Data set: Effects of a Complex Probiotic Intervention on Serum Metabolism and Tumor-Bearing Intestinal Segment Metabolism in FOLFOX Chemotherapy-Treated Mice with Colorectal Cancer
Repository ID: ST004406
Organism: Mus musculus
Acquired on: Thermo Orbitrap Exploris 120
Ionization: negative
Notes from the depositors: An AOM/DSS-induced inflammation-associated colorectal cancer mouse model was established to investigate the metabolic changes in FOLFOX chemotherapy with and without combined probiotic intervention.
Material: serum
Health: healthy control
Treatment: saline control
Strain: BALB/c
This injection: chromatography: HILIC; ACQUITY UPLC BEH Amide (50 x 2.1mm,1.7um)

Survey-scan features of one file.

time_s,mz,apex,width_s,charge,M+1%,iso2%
23,311.168,7.9e5,5,-,-,-
24,573.426,1.6e6,4,-,-,-
24,507.439,1.3e6,5,-,-,-
24,455.263,7.5e5,7,-,-,-
24,431.262,7.0e5,4,-,-,-
24,251.164,1.1e6,2,-,-,-
24,73.029,1.1e6,17,-,-,-
25,881.513,1.6e6,2,-,-,-
25,327.288,1.4e6,3,-,-,-
25,129.018,1.2e6,3,-,-,-
25,205.158,6.6e5,3,-,-,-
25,233.153,6.0e5,3,-,-,-
26,860.533,1.6e6,2,-,-,-
26,748.518,1.1e6,3,-,-,-
26,283.226,9.8e5,3,-,-,-
26,575.465,8.6e5,3,-,-,-
26,445.188,8.0e5,5,-,-,-
26,479.409,7.7e5,3,-,-,-
26,901.540,7.6e5,9,-,-,-
26,211.133,7.2e5,3,-,-,-
26,579.437,6.8e5,3,-,-,-
26,832.502,6.8e5,3,-,-,-
26,915.556,3.9e5,7,-,-,-
26,211.057,1.8e6,2,-,-,-
26,129.060,1.7e6,3,-,-,-
26,449.362,1.5e6,3,1,39,-
26,315.195,1.5e6,3,-,-,-
26,207.101,1.5e6,2,-,-,-
26,505.424,1.5e6,4,1,45,-
26,499.377,1.4e6,4,-,-,-
26,263.164,1.2e6,3,-,-,-
26,247.081,1.1e6,2,-,-,-
26,529.424,9.9e5,7,-,-,-
26,620.451,9.1e5,3,-,-,-
26,549.393,8.2e5,3,-,-,-
26,219.174,5.6e5,26,-,-,-
26,423.346,3.6e5,5,-,-,-
26,155.061,3.5e5,9,-,-,-
27,447.346,1.8e6,4,-,-,-
27,196.027,1.7e6,3,-,-,-
27,427.195,1.3e6,3,-,-,-
27,445.330,1.3e6,4,1,32,-
27,267.159,1.0e6,3,-,-,-
27,164.034,9.0e5,2,-,-,-
27,155.107,7.5e5,4,-,-,-
27,172.957,5.8e5,7,-,-,-
27,769.544,4.9e5,4,-,-,-
27,849.592,4.2e5,4,-,-,-
28,871.687,1.4e6,7,-,-,-
28,419.315,1.1e6,4,-,-,-
28,429.299,1.0e6,5,-,-,-
28,781.482,9.9e5,3,1,41,-
28,869.671,9.0e5,7,1,48,-
28,155.001,8.7e5,14,-,-,-
28,451.377,6.2e5,7,-,-,-
28,365.267,5.1e5,5,-,-,-
28,216.077,3.8e5,9,-,-,-
28,959.607,1.8e6,4,1,55,-
28,213.148,1.7e6,4,-,-,-
28,160.842,1.6e6,3,-,-,-
28,987.639,1.6e6,5,1,58,35
28,725.553,1.4e6,3,-,-,-
28,184.822,1.3e6,3,-,-,-
28,174.055,1.3e6,4,-,-,-
28,500.190,1.2e6,3,-,-,-
28,142.916,8.9e5,3,-,-,-
28,162.840,8.5e5,3,-,-,-
28,180.841,8.4e5,4,-,-,-
28,158.844,8.1e5,3,-,-,-
28,427.089,8.1e5,2,-,-,-
28,178.843,8.0e5,4,-,-,-
28,303.957,7.6e5,3,-,-,-
28,140.918,7.5e5,3,-,-,-
28,305.955,7.2e5,3,-,-,-
28,224.031,6.8e5,4,-,-,-
28,711.538,6.7e5,3,-,-,-
28,395.160,6.4e5,2,-,-,-
28,196.800,5.8e5,3,-,-,-
28,233.931,4.9e5,3,-,-,-
28,240.005,4.6e5,3,-,-,-
28,637.384,4.3e5,3,-,-,-
28,641.391,3.9e5,3,-,-,-
28,153.018,3.6e5,5,-,-,-
28,222.764,3.3e5,5,-,-,-
28,1014.724,3.2e5,3,-,-,-
28,581.320,3.2e5,3,-,-,-
28,880.526,2.2e5,3,-,-,-
28,887.547,2.1e5,3,-,-,-
29,271.976,1.2e6,5,-,-,-
29,180.826,1.1e6,3,-,-,-
29,840.492,1.0e6,4,1,36,-
29,961.621,9.6e5,4,1,50,-
29,888.507,8.5e5,6,1,54,95
29,284.052,8.4e5,3,-,-,-
29,198.798,8.1e5,3,-,-,-
29,862.477,7.3e5,5,1,48,-
29,860.477,6.4e5,5,1,50,-
29,697.522,6.0e5,3,-,-,-
29,1011.638,5.8e5,7,-,-,-
29,983.607,5.5e5,4,1,53,-
29,243.043,5.4e5,3,-,-,-
29,886.477,4.4e5,5,-,-,-
29,884.478,4.0e5,6,-,-,-
29,141.091,3.7e5,5,-,-,-
29,393.299,3.7e5,8,-,-,-
29,894.593,3.3e5,3,-,-,-
29,985.622,3.0e5,3,-,-,-
29,557.298,3.0e5,3,-,-,-
29,156.045,2.8e5,5,-,-,-
29,224.761,2.1e5,4,-,-,-
29,451.341,1.9e5,3,-,-,-
30,311.221,1.7e6,7,1,21,-
30,273.974,1.5e6,5,-,-,-
30,140.986,1.0e6,5,-,-,-
30,900.629,7.2e5,5,1,56,-
30,197.042,5.0e5,5,-,-,-
30,874.609,4.2e5,3,-,-,-
30,530.427,3.9e5,6,-,-,-
30,583.315,3.8e5,3,-,-,-
30,553.288,3.6e5,3,-,-,-
30,243.964,3.4e5,3,-,-,-
30,258.963,1.3e6,4,-,-,-
30,256.965,1.1e6,4,-,-,-
30,207.101,1.1e6,4,-,-,-
30,496.271,1.1e6,5,1,30,-
30,217.002,1.0e6,8,-,-,-
30,762.582,9.5e5,7,-,-,-
30,531.298,7.6e5,5,-,-,-
30,125.035,7.3e5,3,-,-,-
30,363.216,4.7e5,3,-,-,-
30,417.299,3.3e5,7,-,-,-
30,229.179,3.3e5,3,-,-,-
30,926.604,2.9e5,5,-,-,-
30,165.893,2.4e5,4,-,-,-
30,555.284,2.4e5,3,-,-,-
30,747.563,2.1e5,5,-,-,-
31,159.102,7.3e5,5,-,-,-
31,872.688,6.9e5,6,-,-,-
31,474.365,4.8e5,3,-,-,-
31,843.656,2.6e5,5,-,-,-
32,315.252,1.6e6,3,-,-,-
32,207.050,6.8e5,4,-,-,-
32,573.450,6.5e5,16,-,-,-
32,792.575,4.7e5,8,-,-,-
32,76.970,4.6e5,7,-,-,-
32,168.102,4.2e5,3,-,-,-
32,154.947,3.8e5,23,-,-,-
32,169.849,2.8e5,5,-,-,-
32,759.563,2.8e5,4,-,-,-
32,233.153,2.3e5,3,-,-,-
32,297.169,2.2e5,3,-,-,-
32,912.572,1.5e6,2,-,-,-
32,215.164,8.6e5,4,-,-,-
32,295.153,7.3e5,5,-,-,-
32,874.595,7.0e5,3,-,-,-
32,271.100,6.3e5,3,-,-,-
32,912.505,6.1e5,3,-,-,-
32,156.990,5.7e5,9,-,-,-
32,914.504,5.1e5,2,-,-,-
32,227.164,3.7e5,3,-,-,-
32,127.076,2.7e5,3,-,-,-
32,255.046,2.6e5,3,-,-,-
32,334.209,2.4e5,5,-,-,-
33,895.577,1.5e6,3,1,70,-
33,151.050,1.0e6,3,-,-,-
33,147.029,8.2e5,6,-,-,-
33,180.033,5.7e5,3,-,-,-
33,209.081,5.7e5,3,-,-,-
33,227.127,4.8e5,5,-,-,-
33,175.096,4.1e5,6,-,-,-
34,248.079,1.1e6,7,-,-,-
34,920.603,1.0e6,5,-,-,-
34,96.288,9.3e5,3,-,-,-
34,788.554,9.3e5,5,1,67,-
34,309.126,5.9e5,9,-,-,-
34,794.567,5.9e5,4,-,-,-
34,89.175,5.8e5,3,-,-,-
34,307.201,5.7e5,3,-,-,-
34,377.267,5.6e5,3,-,-,-
34,641.087,2.7e5,5,-,-,-
34,225.112,2.6e5,4,-,-,-
34,96.175,1.8e6,3,-,-,-
34,83.394,1.8e6,4,-,-,-
34,537.413,1.5e6,5,1,36,-
34,764.555,1.3e6,4,1,55,-
34,952.585,1.2e6,3,1,70,-
34,86.172,1.2e6,3,-,-,-
34,958.637,1.0e6,4,1,55,-
34,790.574,9.1e5,3,-,-,-
34,593.476,9.1e5,9,1,48,-
34,563.429,9.0e5,3,-,-,-
34,523.252,8.7e5,4,-,-,-
34,293.086,8.4e5,5,-,-,-
34,823.562,8.2e5,7,-,-,-
34,86.508,6.5e5,4,-,-,-
34,267.070,6.3e5,5,-,-,-
34,862.555,6.3e5,3,1,60,-
34,834.633,6.1e5,4,-,-,-
34,89.399,5.7e5,3,-,-,-
34,591.460,5.5e5,11,-,-,-
34,294.178,4.9e5,7,-,-,-
34,943.597,4.8e5,3,-,-,-
34,431.190,4.5e5,4,-,-,-
34,425.361,3.9e5,3,-,-,-
34,85.836,3.9e5,3,-,-,-
34,86.620,3.7e5,3,-,-,-
34,982.636,3.6e5,4,-,-,-
34,187.097,3.6e5,3,-,-,-
34,229.143,2.7e5,3,-,-,-
35,924.554,1.6e6,5,1,57,-
35,80.279,1.5e6,3,-,-,-
35,930.603,1.5e6,5,1,42,-
35,86.284,1.5e6,3,-,-,-
35,762.540,1.3e6,4,1,47,-
35,770.508,1.2e6,3,-,-,-
35,954.601,1.2e6,3,1,62,-
35,83.057,1.1e6,3,-,-,-
35,926.568,1.1e6,4,1,52,-
35,83.505,8.6e5,3,-,-,-
35,956.617,7.8e5,4,-,-,-
35,86.396,7.7e5,3,-,-,-
35,262.143,7.2e5,5,-,-,-
35,80.390,7.0e5,3,-,-,-
35,86.732,7.0e5,3,-,-,-
35,194.048,4.5e5,4,-,-,-
35,83.281,4.4e5,3,-,-,-
35,529.329,4.2e5,3,-,-,-
35,939.567,4.2e5,3,-,-,-
35,786.503,4.2e5,6,-,-,-
35,969.609,4.0e5,3,-,-,-
35,941.579,3.2e5,5,-,-,-
35,466.360,3.0e5,4,-,-,-
35,574.452,2.6e5,7,-,-,-
35,97.040,2.1e5,4,-,-,-
36,790.533,1.7e6,3,1,61,102
36,720.493,1.5e6,3,-,-,-
36,900.555,1.5e6,6,1,68,-
36,93.621,1.4e6,3,-,-,-
36,579.496,1.1e6,5,1,36,-
36,766.573,1.0e6,3,1,47,-
36,734.508,1.0e6,5,-,-,-
36,83.170,9.6e5,3,-,-,-
36,708.493,9.5e5,3,-,-,-
36,83.618,9.4e5,5,-,-,-
36,93.733,8.3e5,3,-,-,-
36,145.086,7.1e5,5,-,-,-
36,718.478,6.9e5,3,-,-,-
36,765.519,6.5e5,5,-,-,-
36,547.435,6.4e5,9,-,-,-
36,83.729,4.5e5,4,-,-,-
36,945.611,3.7e5,4,-,-,-
36,789.520,3.2e5,3,-,-,-
36,86.844,3.1e5,5,-,-,-
36,90.954,1.8e6,5,-,-,-
36,301.102,1.4e6,3,-,-,-
36,240.159,9.8e5,7,-,-,-
36,327.107,8.4e5,7,-,-,-
36,694.478,7.1e5,3,-,-,-
36,905.591,7.0e5,5,-,-,-
36,565.444,5.3e5,7,-,-,-
36,254.174,4.2e5,7,-,-,-
36,255.223,2.2e5,3,-,-,-
36,131.037,2.1e5,3,-,-,-
37,91.066,9.9e5,5,-,-,-
37,533.382,7.2e5,7,-,-,-
37,397.330,6.7e5,5,-,-,-
37,791.571,6.6e5,7,-,-,-
37,828.573,6.4e5,5,-,-,-
37,204.145,4.0e5,3,-,-,-
37,103.039,2.4e5,8,-,-,-
38,501.298,1.8e6,5,1,25,-
38,201.112,1.0e6,8,-,-,-
38,343.101,6.4e5,5,-,-,-
38,325.004,4.7e5,3,-,-,-
38,266.138,1.6e6,5,-,-,-
38,228.159,1.4e6,8,-,-,-
38,764.515,1.4e6,6,-,-,-
38,161.998,1.3e6,4,-,-,-
38,142.060,1.2e6,3,-,-,-
38,252.159,1.2e6,5,-,-,-
38,799.556,1.1e6,5,-,-,-
38,768.545,1.0e6,6,1,64,-
38,465.357,1.0e6,9,-,-,-
38,166.050,9.3e5,5,-,-,-
38,712.525,8.2e5,5,-,-,-
38,145.050,8.1e5,7,-,-,-
38,904.586,7.8e5,5,-,-,-
38,80.951,7.7e5,3,-,-,-
38,696.493,7.0e5,4,-,-,-
38,810.630,6.5e5,6,-,-,-
38,876.555,6.3e5,5,1,74,-
38,770.565,6.1e5,7,-,-,-
38,199.133,5.7e5,4,-,-,-
38,252.086,4.9e5,5,-,-,-
38,224.128,3.4e5,7,-,-,-
38,757.554,3.4e5,3,-,-,-
38,932.618,3.0e5,5,-,-,-
39,906.604,1.8e6,3,1,43,29
39,512.268,1.7e6,5,-,-,-
39,283.190,1.6e6,5,-,-,-
39,790.558,1.5e6,4,-,-,-
39,519.403,1.4e6,9,1,45,-
39,473.361,1.4e6,13,-,-,-
39,329.231,1.2e6,7,-,-,-
39,783.603,1.2e6,7,-,-,-
39,335.221,1.0e6,5,-,-,-
39,359.184,9.3e5,4,-,-,-
39,281.174,8.7e5,7,-,-,-
39,389.268,8.4e5,5,-,-,-
39,147.044,7.9e5,3,-,-,-
39,784.619,7.8e5,3,-,-,-
39,551.465,7.5e5,9,1,51,-
39,517.387,7.5e5,5,-,-,-
39,119.016,7.5e5,7,-,-,-
39,175.024,7.4e5,7,-,-,-
39,239.127,7.3e5,6,-,-,-
39,471.346,7.2e5,4,-,-,-
39,132.074,7.2e5,15,-,-,-
39,920.581,7.1e5,3,-,-,-
39,684.493,6.9e5,3,-,-,-
39,435.346,6.6e5,3,-,-,-
39,491.372,6.5e5,8,-,-,-
39,549.450,6.3e5,10,-,-,-
39,795.546,6.1e5,4,-,-,-
39,299.221,5.4e5,3,-,-,-
39,287.006,5.3e5,4,-,-,-
39,450.365,5.2e5,3,-,-,-
39,964.624,5.2e5,7,-,-,-
39,153.019,5.1e5,5,-,-,-
39,297.205,4.9e5,3,-,-,-
39,90.950,4.9e5,5,-,-,-
39,672.495,4.8e5,3,-,-,-
39,349.200,4.7e5,9,-,-,-
39,277.216,4.6e5,4,-,-,-
39,88.064,4.6e5,5,-,-,-
39,383.315,4.5e5,3,-,-,-
39,607.454,4.5e5,8,-,-,-
39,417.299,4.2e5,4,-,-,-
39,269.247,3.9e5,8,-,-,-
39,267.158,3.5e5,5,-,-,-
39,337.236,3.4e5,10,-,-,-
39,127.947,3.2e5,7,-,-,-
39,154.036,2.9e5,7,-,-,-
39,98.024,2.7e5,13,-,-,-
40,521.419,1.5e6,9,1,36,-
40,457.330,1.1e6,3,-,-,-
40,107.050,1.1e6,5,-,-,-
40,349.148,9.9e5,4,-,-,-
40,119.975,8.8e5,14,-,-,-
40,433.330,7.9e5,3,-,-,-
40,407.278,7.5e5,3,-,-,-
40,461.326,7.2e5,3,-,-,-
40,214.144,7.0e5,6,-,-,-
40,493.387,6.5e5,7,-,-,-
40,269.174,6.1e5,4,-,-,-
40,859.531,5.9e5,11,-,-,-
40,427.195,5.9e5,8,-,-,-
40,449.325,5.7e5,5,-,-,-
40,86.024,5.5e5,5,-,-,-
40,523.434,5.4e5,6,-,-,-
40,973.654,5.3e5,4,-,-,-
40,351.216,5.3e5,5,-,-,-
40,365.267,4.9e5,5,-,-,-
40,449.237,4.6e5,4,-,-,-
40,327.216,4.2e5,5,-,-,-
40,467.371,4.1e5,7,-,-,-
40,311.167,3.9e5,32,-,-,-
40,76.970,3.8e5,7,-,-,-
40,249.024,3.5e5,12,-,-,-
40,119.034,1.5e6,8,-,-,-
40,245.117,1.3e6,5,-,-,-
40,157.086,1.2e6,5,-,-,-
40,116.928,1.1e6,17,-,-,-
40,101.060,1.0e6,5,-,-,-
40,147.011,1.0e6,9,-,-,-
40,994.617,8.7e5,5,1,62,-
40,527.284,7.1e5,3,-,-,-
40,159.029,6.9e5,6,-,-,-
40,635.377,6.5e5,4,-,-,-
40,249.148,6.4e5,3,-,-,-
40,125.060,6.4e5,3,-,-,-
40,888.593,6.3e5,7,-,-,-
40,423.164,6.1e5,5,-,-,-
40,461.237,5.0e5,9,-,-,-
40,857.514,4.8e5,6,-,-,-
40,214.057,4.7e5,3,-,-,-
40,268.154,3.8e5,5,-,-,-
40,363.072,3.7e5,6,-,-,-
40,393.299,3.7e5,7,-,-,-
40,910.598,3.7e5,3,-,-,-
40,83.013,3.6e5,15,-,-,-
40,146.045,3.4e5,5,-,-,-
40,250.143,3.3e5,12,-,-,-
40,901.590,3.0e5,4,-,-,-
40,259.190,2.9e5,6,-,-,-
40,762.581,2.8e5,7,-,-,-
40,404.190,2.8e5,4,-,-,-
40,130.087,2.4e5,8,-,-,-
41,457.278,1.8e6,6,1,29,-
41,270.170,1.6e6,5,-,-,-
